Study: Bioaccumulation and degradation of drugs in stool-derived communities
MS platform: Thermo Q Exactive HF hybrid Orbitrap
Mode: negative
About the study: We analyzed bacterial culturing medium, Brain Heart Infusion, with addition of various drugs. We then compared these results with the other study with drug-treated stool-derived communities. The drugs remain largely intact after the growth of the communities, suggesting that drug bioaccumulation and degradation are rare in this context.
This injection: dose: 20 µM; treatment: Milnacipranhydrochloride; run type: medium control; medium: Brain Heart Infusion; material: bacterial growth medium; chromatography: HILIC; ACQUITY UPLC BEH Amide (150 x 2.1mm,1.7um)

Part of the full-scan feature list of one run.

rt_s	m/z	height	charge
149	365.120	1.0e6	-
149	409.147	9.0e5	-
149	279.135	7.5e5	1
149	190.928	5.6e5	-
149	177.040	5.4e5	-
149	245.096	4.3e5	-
149	376.188	4.0e5	-
149	144.077	3.5e5	-
149	363.178	3.5e5	-
149	174.077	3.3e5	-
149	236.093	3.1e5	-
149	117.928	2.6e5	-
149	501.200	2.1e5	-
149	470.262	2.0e5	-
149	323.102	2.0e5	-
149	105.018	1.9e5	-
149	114.933	1.6e5	-
149	425.160	1.5e5	-
149	235.926	1.3e5	-
149	215.087	1.3e5	-
149	291.066	1.3e5	-
149	221.093	1.4e6	1
149	305.081	9.3e5	-
149	401.157	4.3e5	-
149	88.039	3.9e5	-
149	284.162	2.8e5	-
149	131.045	2.8e5	-
149	333.130	2.8e5	-
149	201.957	2.6e5	-
149	444.246	2.3e5	-
149	657.326	2.1e5	1
149	314.136	2.0e5	-
149	224.067	2.0e5	-
149	170.045	1.9e5	-
149	141.066	1.6e5	-
149	143.034	1.3e6	-
149	393.188	9.8e5	1
149	117.018	9.2e5	-
149	101.024	8.5e5	-
149	131.034	5.4e5	-
149	134.046	4.5e5	-
149	396.033	3.4e5	-
149	297.071	3.0e5	-
149	260.104	2.0e5	-
149	85.029	1.5e5	-
149	125.024	1.5e5	-
150	269.112	7.3e5	-
150	129.936	5.3e5	-
150	187.022	4.7e5	-
150	99.925	4.0e5	-
150	252.099	3.3e5	-
150	266.088	2.9e5	-
150	174.926	2.5e5	-
150	326.125	2.1e5	-
150	261.979	1.5e5	-
150	337.100	2.4e5	-
151	690.880	6.1e5	-
151	826.855	4.5e5	-
151	289.081	2.9e5	-
151	894.842	2.6e5	-
151	523.252	2.5e5	-
151	281.112	1.9e5	-
151	759.369	1.4e5	-
151	248.054	1.4e6	1
151	267.060	9.7e5	-
151	316.041	9.1e5	-
151	860.849	5.0e5	1
151	335.047	4.1e5	-
151	384.029	3.8e5	-
151	102.956	3.3e5	-
151	452.017	2.7e5	-
151	403.035	2.0e5	-
151	84.990	1.5e5	-
151	520.004	1.5e5	-
151	793.363	1.4e5	2
151	62.240	1.3e5	-
151	792.861	9.4e5	1
151	758.867	4.5e5	-
151	184.059	3.7e5	-
151	725.375	2.0e5	2
151	212.115	1.5e5	-
151	691.382	1.5e5	-
151	62.241	1.4e5	-
152	622.892	3.3e5	-
152	391.072	2.6e5	-
152	228.049	2.3e5	-
152	112.648	1.3e5	-
153	160.061	1.1e6	-
153	132.923	6.8e5	-
153	323.084	6.4e5	-
153	145.923	2.8e5	-
153	297.070	2.5e5	-
153	98.938	2.4e5	-
153	367.110	2.0e5	-
153	543.169	1.9e5	-
153	113.323	1.4e5	-
153	353.094	1.3e5	-
153	399.985	1.0e6	-
153	173.926	8.3e5	-
153	105.018	8.2e5	-
153	299.123	5.1e5	-
153	101.933	4.8e5	-
153	116.920	4.8e5	-
153	535.960	4.5e5	-
153	475.181	4.3e5	-
153	285.107	3.7e5	-
153	603.948	3.3e5	-
153	129.936	3.2e5	-
153	272.162	3.1e5	-
153	671.936	2.8e5	-
153	495.190	2.1e5	-
153	807.911	1.8e5	-
153	489.236	1.7e5	-
153	117.918	1.6e5	-
153	156.077	1.4e5	-
153	372.214	1.3e5	-
154	331.998	1.5e6	1
154	227.077	1.3e6	-
154	112.963	8.4e5	-
154	473.208	7.1e5	1
154	467.973	6.8e5	-
154	370.162	4.2e5	-
154	223.083	3.8e5	-
154	201.981	2.6e5	-
154	113.925	2.2e5	-
154	415.035	5.5e5	-
154	399.144	5.0e5	-
154	225.088	3.8e5	-
154	305.018	3.4e5	-
154	338.134	3.3e5	-
154	443.179	3.2e5	-
154	483.022	3.2e5	-
154	270.146	2.2e5	-
154	360.128	2.0e5	-
154	326.135	1.9e5	-
154	209.066	1.8e5	-
154	188.105	1.6e5	-
154	184.072	1.4e5	-
154	219.081	1.5e6	1
154	381.188	1.2e6	-
154	124.007	1.1e6	-
154	411.199	9.9e5	-
154	347.047	7.2e5	-
154	170.045	7.0e5	-
154	185.056	6.9e5	-
154	499.205	6.6e5	-
154	316.188	5.7e5	-
154	358.199	4.1e5	-
154	114.055	3.7e5	-
154	326.109	3.5e5	-
154	341.183	3.0e5	-
154	127.628	2.9e5	-
154	393.188	2.7e5	-
154	512.273	2.4e5	-
154	382.160	1.8e5	-
154	521.187	1.3e5	-
155	292.140	1.5e6	1
155	346.162	1.5e6	-
155	284.162	1.4e6	-
155	249.091	1.3e6	1
155	188.056	1.3e6	-
155	77.024	1.1e6	-
155	129.032	1.1e6	-
155	77.026	1.1e6	-
155	338.110	1.0e6	-
155	356.146	9.0e5	-
155	602.284	8.4e5	1
155	132.029	8.2e5	-
155	332.183	7.1e5	-
155	329.109	6.5e5	-
155	201.051	5.7e5	-
155	202.108	5.4e5	-
155	176.056	5.0e5	-
155	284.044	4.1e5	-
155	369.214	3.8e5	-
155	626.316	3.4e5	-
155	171.040	2.9e5	-
155	379.172	2.7e5	-
155	167.020	2.6e5	-
155	314.172	2.6e5	-
155	207.051	2.3e5	-
155	251.104	1.3e6	-
155	115.003	1.3e6	-
155	293.114	1.3e6	1
155	216.051	1.2e6	-
155	279.099	1.0e6	-
155	144.029	9.4e5	-
155	217.030	7.5e5	-
155	278.981	7.2e5	-
155	371.267	5.8e5	-
155	242.078	5.0e5	-
155	117.928	4.4e5	-
155	431.167	4.2e5	-
155	126.019	3.8e5	-
155	246.062	3.5e5	-
155	95.013	2.9e5	-
155	352.151	2.6e5	-
155	317.045	2.1e5	-
155	222.077	2.1e5	-
155	438.210	1.6e5	-
156	175.024	1.4e6	-
156	328.115	1.3e6	-
156	344.183	1.3e6	-
156	354.131	8.9e5	-
156	131.034	8.5e5	-
156	280.989	5.6e5	-
156	259.007	5.1e5	-
156	470.190	4.5e5	-
156	264.110	4.1e5	-
156	125.024	2.3e5	-
156	85.028	1.4e6	-
156	301.152	1.2e6	-
156	186.040	1.1e6	-
156	583.311	9.8e5	-
156	190.280	6.1e5	-
156	191.763	5.9e5	-
156	704.309	5.9e5	1
156	218.013	4.2e5	-
156	439.220	3.1e5	-
156	213.001	3.0e5	-
156	129.055	2.9e5	-
156	217.113	2.4e5	-
156	72.992	1.9e5	-
156	415.220	1.8e5	-
156	177.040	1.3e6	-
156	666.348	1.2e6	1
156	205.065	8.4e5	-
156	228.063	6.0e5	-
156	275.089	4.7e5	-
156	405.029	4.6e5	-
156	343.199	4.5e5	-
156	132.066	4.0e5	-
156	445.231	3.4e5	-
156	335.146	3.4e5	-
157	188.093	1.3e6	-
157	447.192	1.2e6	-
157	640.332	1.1e6	-
157	302.172	8.9e5	-
157	353.157	7.6e5	-
157	774.333	7.1e5	-
157	327.117	2.4e5	-
157	576.235	6.8e5	-
157	286.104	3.4e5	-
157	104.034	3.2e5	-
157	159.040	3.1e5	-
157	129.103	2.9e5	-
157	283.055	2.8e5	-
157	399.273	2.7e5	-
157	333.973	2.1e5	-
157	469.205	1.9e5	-
157	171.077	1.3e5	-
158	431.142	1.1e6	-
158	475.205	1.0e6	-
158	351.105	8.3e5	-
158	261.073	6.7e5	-
158	185.056	6.5e5	-
158	329.060	4.0e5	-
158	407.167	3.0e5	-
158	64.783	2.8e5	-
158	373.123	2.7e5	-
158	64.782	2.6e5	-
158	365.156	2.0e5	-
158	60.766	2.0e5	-
158	60.765	1.9e5	-
158	433.194	4.3e5	-
158	241.119	1.8e5	-
158	275.071	7.3e5	1
158	148.043	6.9e5	-
158	854.427	4.8e5	1
158	576.272	3.7e5	-
158	277.123	3.5e5	-
158	406.183	2.6e5	-
158	371.194	2.3e5	-
158	327.131	2.1e5	-
158	327.168	1.9e5	-
158	301.131	1.8e5	-
158	350.137	1.6e5	-
158	334.144	1.3e5	-
159	331.113	6.4e5	-
159	435.246	5.3e5	-
159	242.126	4.6e5	-
159	439.194	3.5e5	-
159	398.204	1.8e5	-
159	315.093	1.2e6	-
159	436.157	1.0e6	-
159	395.131	8.2e5	-
159	355.199	5.9e5	-
159	171.040	3.9e5	-
159	202.072	2.6e5	-
159	187.072	2.5e5	-
159	218.067	2.5e5	-
159	372.139	2.3e5	-
160	156.066	1.3e6	-
160	387.061	1.2e6	-
160	281.114	1.0e6	-
160	209.066	9.8e5	-
160	354.141	8.7e5	-
160	144.029	5.0e5	-
160	353.049	4.2e5	-
160	415.140	3.6e5	-
160	333.016	3.4e5	-
160	163.024	3.3e5	-
160	202.035	2.9e5	-
160	225.007	2.9e5	-
160	472.242	1.9e5	-
160	316.115	1.4e6	-
160	87.008	1.4e6	-
160	227.103	1.2e6	-
160	348.124	1.2e6	-
160	229.046	1.2e6	-
160	278.981	1.1e6	-
160	626.298	1.0e6	1
160	262.086	9.7e5	-
160	330.077	9.5e5	-
160	329.183	9.0e5	-
160	130.061	7.7e5	-
160	332.183	7.4e5	-
160	458.188	6.8e5	-
160	424.031	6.6e5	-
160	131.034	6.5e5	-
160	383.167	5.7e5	-
160	367.105	5.5e5	-
160	338.136	4.9e5	-
160	443.215	4.8e5	-
160	454.204	4.6e5	-
160	314.100	4.3e5	-
160	431.215	4.2e5	-
160	179.731	4.1e5	-
160	573.268	4.1e5	-
160	440.081	4.1e5	-
160	178.384	3.8e5	-
160	393.152	3.8e5	-
160	410.178	3.2e5	-
160	401.204	3.0e5	-
160	207.051	3.0e5	-
160	245.078	2.6e5	-
160	185.006	2.3e5	-
160	246.135	1.9e5	-
160	92.006	1.7e5	-
160	347.109	1.6e5	-
160	508.214	1.5e5	-
160	98.938	1.4e5	-
161	360.178	1.5e6	1
161	424.194	1.5e6	-
161	278.125	1.3e6	-
161	525.232	1.2e6	-
161	279.099	1.1e6	1
161	410.130	1.1e6	-
161	560.240	1.0e6	-
161	130.050	9.5e5	-
161	470.152	8.9e5	-
161	196.072	8.4e5	-
161	522.231	8.3e5	-
161	187.941	7.3e5	-
161	155.046	7.3e5	-
161	399.188	6.5e5	-
161	284.136	6.4e5	-
161	284.045	6.3e5	-
161	265.094	6.1e5	-
161	298.070	5.5e5	-
161	446.142	5.3e5	-
161	498.231	5.3e5	-
161	275.089	4.9e5	-
161	357.251	4.9e5	-
161	417.200	4.6e5	-
161	375.189	4.4e5	-
161	131.045	4.4e5	-
161	317.098	4.0e5	-
161	243.018	4.0e5	-
161	232.932	3.9e5	-
161	272.089	3.9e5	-
161	261.088	3.8e5	-
161	484.215	3.6e5	-
161	349.162	3.6e5	-
161	529.264	3.6e5	-
161	486.257	3.3e5	-
161	306.113	3.1e5	-
161	229.155	2.9e5	-
161	313.115	2.2e5	-
161	385.173	2.1e5	-
161	490.252	1.9e5	-
161	504.148	1.3e6	1
161	315.168	1.2e6	-
161	422.142	7.5e5	-
161	544.262	6.9e5	-
161	507.230	5.0e5	-
161	371.266	4.0e5	-
161	272.078	3.8e5	-
161	357.142	3.2e5	-
161	234.062	2.8e5	-
161	490.168	2.5e5	-
161	374.177	2.4e5	-
161	351.087	1.9e5	-
161	343.126	1.8e5	-
161	263.071	1.2e6	-
161	358.125	6.4e5	-
161	191.055	6.4e5	-
161	269.137	3.2e5	-
162	421.183	1.4e6	1
162	289.141	4.1e5	-
